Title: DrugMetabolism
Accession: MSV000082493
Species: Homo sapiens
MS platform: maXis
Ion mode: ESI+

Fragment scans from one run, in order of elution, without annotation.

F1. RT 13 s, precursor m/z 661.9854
'90.976' '14'; '112.897' '28'
'114.888' '16'; '191.082' '19'
'203.054' '40'; '206.889' '19'
'207.902' '15'; '216.924' '100'
'220.064' '15'; '222.870' '17'
'226.952' '39'; '234.893' '17'
'242.922' '19'; '244.869' '17'
'256.939' '16'; '301.075' '15'
'345.921' '16'; '392.798' '25'
'400.761' '15'; '402.820' '25'
'403.006' '33'; '412.854' '15'
'418.980' '17'; '460.786' '24'
'460.972' '15'; '464.972' '15'
'466.727' '17'; '472.926' '27'
'476.932' '16'; '494.975' '18'
'518.933' '16'; '534.897' '16'
'536.903' '17'; '592.861' '26'
'620.866' '15'; '659.980' '87'

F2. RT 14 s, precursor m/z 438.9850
'80.951' '9'; '94.981' '4'
'112.897' '3'; '142.901' '3'
'160.029' '4'; '181.003' '5'
'196.867' '6'; '198.863' '3'
'200.860' '4'; '206.902' '3'
'207.015' '10'; '207.052' '3'
'214.886' '3'; '255.034' '6'
'256.815' '5'; '260.817' '5'
'261.009' '3'; '279.036' '4'
'304.745' '3'; '316.777' '5'
'316.913' '3'; '323.022' '6'
'335.047' '4'; '352.953' '3'
'380.677' '4'; '381.020' '18'
'382.028' '5'; '396.958' '4'
'396.999' '12'; '398.993' '3'
'399.485' '4'; '403.009' '100'
'404.011' '11'; '405.009' '5'
'405.329' '3'; '438.984' '5'

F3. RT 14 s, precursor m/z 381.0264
'80.948' '18'; '82.945' '15'
'138.906' '9'; '145.042' '5'
'160.960' '5'; '164.929' '15'
'178.912' '5'; '180.005' '5'
'185.955' '3'; '191.041' '9'
'196.862' '8'; '199.991' '24'
'200.860' '9'; '203.053' '100'
'203.248' '3'; '204.061' '7'
'206.893' '7'; '206.989' '4'
'207.018' '7'; '216.886' '4'
'221.065' '5'; '234.897' '4'
'243.032' '4'; '250.803' '4'
'254.825' '6'; '255.029' '14'
'256.822' '7'; '262.836' '5'
'273.037' '3'; '291.039' '6'
'309.037' '5'; '323.026' '13'
'335.021' '5'; '337.073' '3'
'379.018' '6'; '381.028' '71'

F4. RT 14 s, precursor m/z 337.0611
'80.948' '1'; '82.939' '1'
'96.922' '3'; '98.922' '1'
'132.003' '4'; '138.053' '2'
'145.985' '1'; '146.017' '3'
'160.036' '3'; '161.039' '1'
'162.052' '1'; '164.026' '1'
'164.938' '1'; '175.044' '2'
'176.049' '1'; '178.007' '2'
'188.053' '1'; '203.076' '4'
'204.026' '8'; '217.056' '1'
'217.129' '1'; '218.924' '1'
'220.062' '1'; '221.087' '2'
'229.054' '1'; '233.049' '3'
'235.068' '1'; '247.066' '4'
'264.950' '1'; '279.056' '13'
'292.076' '1'; '293.069' '2'
'301.040' '1'; '309.048' '1'
'329.675' '1'; '337.062' '100'

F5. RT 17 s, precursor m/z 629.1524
'204.024' '3'; '315.080' '11'
'316.078' '3'; '337.061' '100'
'338.063' '13'; '412.971' '2'
'629.154' '9'

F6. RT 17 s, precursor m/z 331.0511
'98.920' '2'; '123.116' '4'
'126.111' '4'; '132.991' '4'
'152.995' '3'; '153.070' '2'
'165.033' '4'; '169.034' '3'
'181.061' '4'; '183.039' '2'
'195.048' '2'; '198.001' '4'
'199.080' '8'; '202.058' '4'
'203.054' '12'; '207.040' '9'
'211.062' '2'; '213.053' '4'
'217.086' '3'; '224.889' '3'
'224.972' '4'; '225.054' '18'
'232.069' '3'; '243.063' '15'
'245.064' '4'; '251.030' '9'
'259.057' '3'; '261.078' '5'
'262.073' '4'; '269.045' '7'
'287.059' '4'; '290.026' '4'
'305.064' '15'; '306.068' '6'
'329.061' '2'; '331.050' '100'

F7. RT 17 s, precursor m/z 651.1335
'203.056' '7'; '204.021' '2'
'257.073' '3'; '269.051' '8'
'301.037' '5'; '315.079' '100'
'316.082' '12'; '337.061' '7'
'359.042' '82'; '360.045' '9'
'381.024' '2'; '403.007' '5'
'438.987' '3'; '522.981' '2'
'651.133' '28'

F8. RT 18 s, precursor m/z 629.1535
'315.080' '14'; '316.083' '4'
'337.061' '100'; '338.065' '17'
'339.065' '3'; '403.011' '3'
'629.156' '14'

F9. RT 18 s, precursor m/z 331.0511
'80.947' '5'; '82.946' '3'
'109.005' '5'; '136.997' '4'
'138.025' '7'; '149.066' '5'
'150.995' '9'; '162.052' '4'
'181.071' '8'; '197.029' '5'
'199.053' '5'; '203.055' '9'
'204.019' '6'; '207.048' '4'
'210.994' '3'; '213.075' '3'
'216.015' '4'; '225.055' '14'
'229.044' '6'; '243.020' '4'
'243.059' '18'; '251.035' '9'
'256.855' '4'; '257.069' '5'
'269.047' '15'; '283.128' '3'
'287.056' '23'; '295.017' '3'
'296.030' '5'; '305.060' '16'
'306.049' '4'; '323.085' '5'
'329.246' '3'; '331.053' '100'

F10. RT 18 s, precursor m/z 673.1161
'163.053' '2'; '199.990' '3'
'203.051' '4'; '204.054' '3'
'279.056' '5'; '310.880' '3'
'313.221' '3'; '315.079' '43'
'316.079' '6'; '331.061' '2'
'336.065' '2'; '337.065' '45'
'338.074' '3'; '339.064' '4'
'359.055' '3'; '370.918' '2'
'381.025' '23'; '383.021' '2'
'396.987' '4'; '403.014' '7'
'436.857' '3'; '454.957' '3'
'456.942' '4'; '464.127' '2'
'520.755' '2'; '535.546' '2'
'542.962' '2'; '549.060' '2'
'565.023' '3'; '566.055' '2'
'580.872' '3'; '599.099' '3'
'600.868' '2'; '635.465' '2'
'653.118' '3'; '673.116' '100'

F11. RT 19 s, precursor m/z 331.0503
'120.924' '15'; '126.022' '16'
'139.005' '18'; '149.063' '12'
'156.063' '17'; '164.022' '11'
'175.981' '19'; '180.015' '20'
'181.044' '13'; '181.073' '24'
'183.047' '16'; '198.041' '24'
'203.031' '15'; '207.045' '19'
'213.053' '19'; '225.059' '30'
'227.038' '11'; '231.065' '9'
'234.975' '26'; '243.068' '44'
'261.079' '15'; '263.053' '19'
'269.043' '21'; '277.023' '19'
'279.081' '15'; '287.053' '100'
'304.928' '17'; '305.066' '73'
'306.072' '20'; '311.131' '17'

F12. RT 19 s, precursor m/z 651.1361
'315.080' '100'; '316.082' '11'
'331.114' '2'; '337.056' '3'
'353.034' '3'; '359.042' '60'
'360.052' '8'; '381.004' '3'
'434.949' '2'; '457.941' '2'
'649.094' '2'; '651.133' '33'

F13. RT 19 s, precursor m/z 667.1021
'291.024' '5'; '293.094' '8'
'315.008' '8'; '315.079' '72'
'315.929' '8'; '316.081' '13'
'316.781' '10'; '317.079' '10'
'323.020' '6'; '331.053' '19'
'337.061' '21'; '349.966' '6'
'359.040' '14'; '371.034' '5'
'375.013' '100'; '375.998' '7'
'376.028' '9'; '376.957' '6'
'377.014' '25'; '381.023' '24'
'382.016' '6'; '403.016' '7'
'403.915' '9'; '494.969' '7'
'507.051' '8'; '513.020' '8'
'522.974' '9'; '532.923' '9'
'539.995' '6'; '558.000' '6'
'574.975' '8'; '576.515' '10'
'584.917' '6'; '592.846' '6'
'622.022' '27'; '667.104' '84'

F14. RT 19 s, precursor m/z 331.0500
'116.070' '4'; '134.999' '4'
'135.103' '5'; '146.012' '6'
'150.975' '7'; '160.914' '6'
'162.047' '5'; '163.057' '4'
'177.037' '4'; '182.063' '5'
'183.039' '4'; '199.038' '4'
'199.070' '3'; '205.087' '3'
'205.995' '5'; '207.045' '5'
'216.016' '5'; '225.054' '12'
'233.957' '4'; '237.297' '3'
'240.999' '4'; '243.004' '4'
'243.065' '12'; '244.076' '3'
'261.072' '4'; '269.041' '9'
'271.033' '4'; '277.028' '5'
'287.052' '21'; '288.054' '3'
'305.068' '20'; '306.063' '10'
'329.107' '5'; '331.051' '100'

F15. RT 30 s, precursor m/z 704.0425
'80.950' '5'; '84.913' '6'
'141.062' '4'; '411.068' '4'
'479.975' '7'; '482.921' '4'
'553.732' '5'; '602.946' '4'
'612.207' '5'; '620.938' '6'
'643.925' '5'; '644.007' '100'
'645.021' '29'; '645.238' '5'
'646.000' '3'; '704.049' '4'

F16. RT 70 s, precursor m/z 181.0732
'90.949' '10'; '97.970' '10'
'138.066' '19'; '139.961' '10'
'141.956' '9'; '159.965' '9'
'181.073' '100'

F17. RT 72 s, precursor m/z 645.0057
'276.933' '10'; '301.976' '22'
'336.837' '12'; '423.028' '8'
'430.767' '15'; '432.817' '10'
'580.432' '13'; '626.806' '7'
'645.014' '100'

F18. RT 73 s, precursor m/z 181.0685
'95.973' '7'; '97.967' '8'
'138.068' '17'; '139.962' '15'
'141.953' '4'; '159.970' '7'
'181.071' '100'

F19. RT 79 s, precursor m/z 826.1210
'175.037' '6'; '189.066' '9'
'205.099' '12'; '206.098' '7'
'207.116' '7'; '288.930' '7'
'340.170' '9'; '477.000' '5'
'508.834' '5'; '572.761' '4'
'602.960' '6'; '615.917' '5'
'621.964' '6'; '622.036' '100'
'623.031' '11'; '644.024' '4'
'650.718' '7'; '660.963' '4'
'665.168' '6'; '674.957' '6'
'680.698' '4'; '730.908' '9'
'747.021' '7'; '772.896' '5'
'788.880' '7'; '797.032' '8'

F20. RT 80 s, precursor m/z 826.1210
'175.033' '8'; '188.074' '5'
'189.071' '5'; '203.055' '7'
'205.072' '3'; '205.096' '17'
'295.969' '5'; '311.939' '3'
'349.956' '3'; '393.965' '4'
'457.998' '3'; '475.986' '3'
'478.985' '3'; '521.886' '3'
'545.877' '3'; '558.012' '4'
'621.149' '3'; '622.031' '100'
'622.951' '2'; '623.040' '13'
'624.033' '4'; '628.906' '2'
'632.846' '2'; '634.879' '6'
'636.817' '2'; '644.029' '3'
'671.861' '4'; '697.865' '2'
'699.140' '4'; '710.903' '3'
'750.836' '2'; '763.067' '4'
'772.857' '4'; '781.027' '3'
'784.903' '5'; '791.086' '3'

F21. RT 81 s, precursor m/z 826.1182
'80.949' '3'; '158.017' '4'
'188.072' '42'; '205.098' '61'
'206.097' '8'; '249.061' '9'
'285.020' '5'; '392.998' '5'
'399.061' '5'; '406.974' '5'
'464.919' '6'; '550.902' '5'
'580.789' '4'; '600.917' '6'
'621.909' '3'; '622.029' '100'
'623.031' '8'; '644.001' '4'
'648.856' '3'; '662.827' '4'
'685.027' '6'; '735.852' '4'
'770.926' '3'; '771.954' '3'
'813.913' '4'

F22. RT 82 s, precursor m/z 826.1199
'170.059' '7'; '175.033' '5'
'188.071' '37'; '189.076' '10'
'190.076' '5'; '205.096' '38'
'206.091' '8'; '207.112' '5'
'422.088' '6'; '449.760' '4'
'455.988' '5'; '485.100' '3'
'540.009' '4'; '541.038' '4'
'558.954' '5'; '622.027' '100'
'622.986' '4'; '623.035' '19'
'644.008' '17'; '659.217' '3'
'672.960' '4'; '674.839' '6'
'687.915' '3'; '689.118' '3'
'689.772' '5'; '696.245' '5'
'705.171' '3'; '710.546' '6'
'716.877' '3'; '718.022' '4'
'744.587' '6'; '766.382' '3'
'778.727' '3'; '791.090' '3'

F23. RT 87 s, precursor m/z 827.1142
'146.060' '7'; '184.963' '3'
'188.067' '17'; '205.099' '14'
'211.125' '3'; '250.057' '5'
'290.920' '4'; '311.951' '6'
'360.940' '3'; '413.969' '3'
'433.989' '3'; '520.888' '4'
'540.006' '4'; '609.126' '4'
'621.834' '4'; '622.030' '100'
'623.029' '18'; '624.023' '3'
'631.967' '5'; '644.002' '4'
'644.991' '3'; '650.126' '5'
'692.944' '3'; '695.559' '4'
'701.041' '4'; '710.085' '3'
'723.822' '5'; '747.439' '4'
'770.685' '3'

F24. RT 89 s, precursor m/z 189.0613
'115.053' '5'; '118.063' '8'
'119.057' '5'; '142.064' '8'
'143.070' '5'; '144.080' '25'
'145.080' '4'; '146.037' '5'
'146.060' '100'; '147.069' '4'
'155.063' '4'; '170.056' '4'

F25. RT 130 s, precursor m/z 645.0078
'134.998' '68'; '143.055' '89'
'235.115' '84'; '316.110' '55'
'319.012' '48'; '448.490' '82'
'470.067' '86'; '471.274' '100'
'510.785' '66'; '529.054' '86'
'535.362' '73'; '540.879' '45'
'547.287' '41'; '557.008' '95'
'558.700' '77'; '575.260' '55'
'606.802' '45'

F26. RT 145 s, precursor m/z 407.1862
'86.094' '10'; '104.106' '9'
'132.081' '6'; '145.108' '13'
'158.963' '10'; '160.060' '7'
'173.130' '8'; '193.108' '8'
'237.083' '10'; '277.096' '7'
'277.140' '8'; '288.193' '5'
'289.200' '9'; '337.064' '9'
'342.069' '11'; '367.039' '6'
'383.137' '11'; '395.213' '5'
'405.400' '5'; '407.189' '100'

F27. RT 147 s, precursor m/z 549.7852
'110.073' '7'; '138.062' '6'
'159.077' '12'; '160.090' '7'
'166.871' '9'; '183.093' '7'
'217.150' '4'; '225.052' '5'
'233.045' '4'; '244.905' '4'
'246.107' '8'; '254.145' '3'
'256.157' '7'; '270.105' '8'
'293.012' '7'; '296.139' '7'
'314.992' '7'; '323.137' '6'
'325.127' '7'; '327.138' '5'
'359.181' '7'; '410.026' '6'
'427.971' '7'; '435.188' '4'
'436.264' '6'; '439.261' '6'
'445.912' '6'; '448.299' '10'
'460.877' '7'; '466.127' '7'
'466.938' '5'; '469.552' '4'
'471.214' '6'; '506.935' '7'
'537.537' '7'; '549.787' '100'

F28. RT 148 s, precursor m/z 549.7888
'156.008' '13'; '175.116' '27'
'216.099' '9'; '240.099' '9'
'263.034' '10'; '271.009' '7'
'271.176' '7'; '272.165' '10'
'293.012' '9'; '296.157' '8'
'298.144' '12'; '315.006' '13'
'316.131' '7'; '324.144' '9'
'332.126' '6'; '344.999' '12'
'361.013' '8'; '366.855' '17'
'387.013' '7'; '392.852' '7'
'412.894' '9'; '417.177' '11'
'435.022' '9'; '440.163' '7'
'444.930' '8'; '444.965' '12'
'470.223' '12'; '491.159' '6'
'540.781' '11'; '541.288' '12'
'547.379' '6'; '549.786' '100'

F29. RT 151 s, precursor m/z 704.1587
'117.098' '7'; '180.060' '6'
'186.081' '12'; '187.083' '8'
'196.064' '11'; '201.125' '17'
'204.080' '20'; '214.074' '16'
'227.153' '6'; '249.123' '6'
'253.943' '6'; '274.092' '58'
'275.102' '11'; '292.104' '13'
'293.105' '9'; '297.150' '7'
'314.829' '7'; '317.233' '6'
'332.296' '10'; '430.921' '7'
'477.766' '6'; '491.257' '6'
'509.265' '8'; '511.271' '6'
'519.782' '6'; '536.748' '8'
'607.676' '12'; '608.675' '6'
'623.360' '7'; '627.006' '7'
'644.011' '100'; '645.019' '24'
'646.013' '6'; '657.213' '6'
'667.379' '11'; '696.978' '7'

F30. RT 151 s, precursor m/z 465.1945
'84.042' '8'; '133.105' '7'
'168.976' '9'; '185.114' '7'
'242.871' '7'; '270.916' '10'
'272.163' '7'; '290.949' '10'
'312.879' '9'; '333.963' '10'
'350.178' '7'; '359.942' '12'
'360.948' '9'; '368.785' '12'
'394.984' '9'; '404.966' '7'
'407.184' '10'; '427.142' '8'
'436.971' '8'; '463.208' '11'
'465.191' '100'

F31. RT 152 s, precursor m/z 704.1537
'126.014' '8'; '126.055' '8'
'129.068' '10'; '144.065' '8'
'173.116' '6'; '175.033' '8'
'186.080' '6'; '197.045' '6'
'204.085' '7'; '229.111' '8'
'256.085' '7'; '274.092' '21'
'292.109' '8'; '317.212' '8'
'330.909' '9'; '346.993' '5'
'373.099' '7'; '388.852' '8'
'398.792' '5'; '405.115' '7'
'455.744' '6'; '490.521' '8'
'491.772' '8'; '509.262' '9'
'519.792' '15'; '564.953' '5'
'595.278' '6'; '607.658' '8'
'608.675' '8'; '626.998' '16'
'643.921' '7'; '644.013' '100'
'645.017' '10'; '646.025' '8'
'660.918' '6'; '665.847' '9'

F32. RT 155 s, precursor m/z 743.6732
'83.022' '13'; '277.006' '13'
'293.020' '12'; '305.327' '11'
'368.246' '12'; '382.175' '24'
'383.169' '11'; '456.148' '10'
'491.795' '12'; '530.886' '13'
'554.898' '13'; '573.288' '16'
'593.802' '17'; '603.845' '11'
'624.866' '11'; '644.001' '11'
'648.652' '25'; '680.840' '11'
'681.344' '11'; '687.634' '12'
'698.620' '17'; '726.349' '11'
'732.319' '17'; '737.989' '15'
'738.323' '26'; '743.672' '100'

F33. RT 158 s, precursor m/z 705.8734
'173.128' '11'; '197.045' '12'
'198.137' '8'; '201.125' '7'
'208.114' '14'; '228.139' '8'
'266.149' '9'; '270.966' '8'
'296.205' '8'; '325.222' '9'
'349.214' '11'; '395.187' '11'
'402.940' '8'; '416.216' '11'
'424.133' '7'; '455.740' '14'
'469.941' '10'; '490.956' '11'
'491.769' '14'; '510.894' '11'
'520.771' '10'; '553.414' '9'
'555.348' '10'; '567.816' '12'
'568.320' '12'; '589.045' '14'
'594.841' '11'; '607.670' '17'
'627.338' '9'; '637.292' '7'
'644.011' '100'; '645.010' '52'
'657.349' '7'; '685.877' '17'
'687.946' '10'; '703.871' '10'

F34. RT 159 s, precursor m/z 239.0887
'111.984' '6'; '165.058' '7'
'192.104' '6'; '239.086' '100'

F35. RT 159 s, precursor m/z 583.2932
'344.942' '8'; '347.217' '9'
'378.758' '8'; '381.967' '7'
'388.857' '9'; '413.974' '8'
'456.856' '8'; '475.191' '6'
'484.877' '5'; '490.581' '11'
'514.967' '9'; '562.216' '7'
'581.278' '14'; '583.296' '100'

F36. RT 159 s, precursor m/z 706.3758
'167.032' '6'; '173.133' '12'
'197.054' '7'; '201.125' '7'
'228.137' '15'; '316.903' '7'
'336.191' '9'; '356.190' '7'
'359.997' '5'; '374.089' '5'
'386.016' '5'; '395.202' '8'
'398.096' '10'; '415.226' '5'
'448.812' '8'; '505.249' '5'
'519.767' '9'; '529.134' '8'
'530.829' '6'; '531.127' '6'
'548.118' '6'; '555.331' '6'
'566.886' '8'; '582.832' '5'
'601.506' '6'; '607.195' '5'
'637.005' '8'; '639.334' '6'
'644.007' '100'; '645.017' '23'
'650.955' '5'; '658.792' '6'
'686.130' '9'; '686.408' '7'
'703.881' '10'; '704.393' '8'

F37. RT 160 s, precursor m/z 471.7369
'86.097' '48'; '132.101' '100'
'133.104' '15'; '169.074' '13'
'222.973' '20'; '245.187' '61'
'275.051' '18'; '288.105' '19'
'289.990' '14'; '298.024' '10'
'318.019' '21'; '324.137' '20'
'325.151' '18'; '326.279' '32'
'358.952' '16'; '383.685' '19'
'428.881' '13'; '435.336' '13'
'453.189' '17'; '456.182' '17'
'457.198' '11'; '470.211' '12'

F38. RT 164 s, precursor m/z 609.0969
'186.027' '15'; '199.124' '12'
'203.034' '7'; '209.054' '13'
'214.034' '6'; '268.976' '11'
'303.046' '7'; '309.004' '6'
'320.024' '15'; '337.043' '6'
'350.893' '9'; '353.098' '9'
'366.935' '12'; '375.123' '6'
'389.124' '7'; '402.879' '7'
'430.187' '8'; '430.675' '9'
'431.473' '6'; '433.065' '100'
'434.090' '12'; '435.081' '17'
'451.070' '18'; '452.073' '25'
'474.899' '9'; '477.989' '9'
'487.974' '7'; '488.965' '8'
'509.243' '6'; '522.832' '8'
'528.160' '6'; '534.140' '8'
'555.779' '11'; '559.295' '6'
'578.938' '6'; '609.096' '22'

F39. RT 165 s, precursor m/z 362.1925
'89.066' '9'; '159.117' '6'
'167.994' '7'; '170.122' '10'
'174.957' '7'; '213.088' '10'
'246.150' '9'; '260.951' '5'
'293.130' '8'; '301.109' '10'
'315.006' '6'; '318.112' '10'
'322.859' '13'; '334.859' '12'
'334.948' '8'; '336.980' '6'
'340.914' '6'; '341.112' '7'
'362.189' '100'

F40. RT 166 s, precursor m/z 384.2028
'89.062' '11'; '104.101' '6'
'138.071' '16'; '144.074' '9'
'179.066' '8'; '195.003' '10'
'202.069' '9'; '223.035' '7'
'232.136' '13'; '266.886' '5'
'276.911' '6'; '296.981' '9'
'313.058' '8'; '314.054' '6'
'374.991' '5'; '381.209' '8'
'382.169' '6'; '382.219' '9'
'384.205' '100'
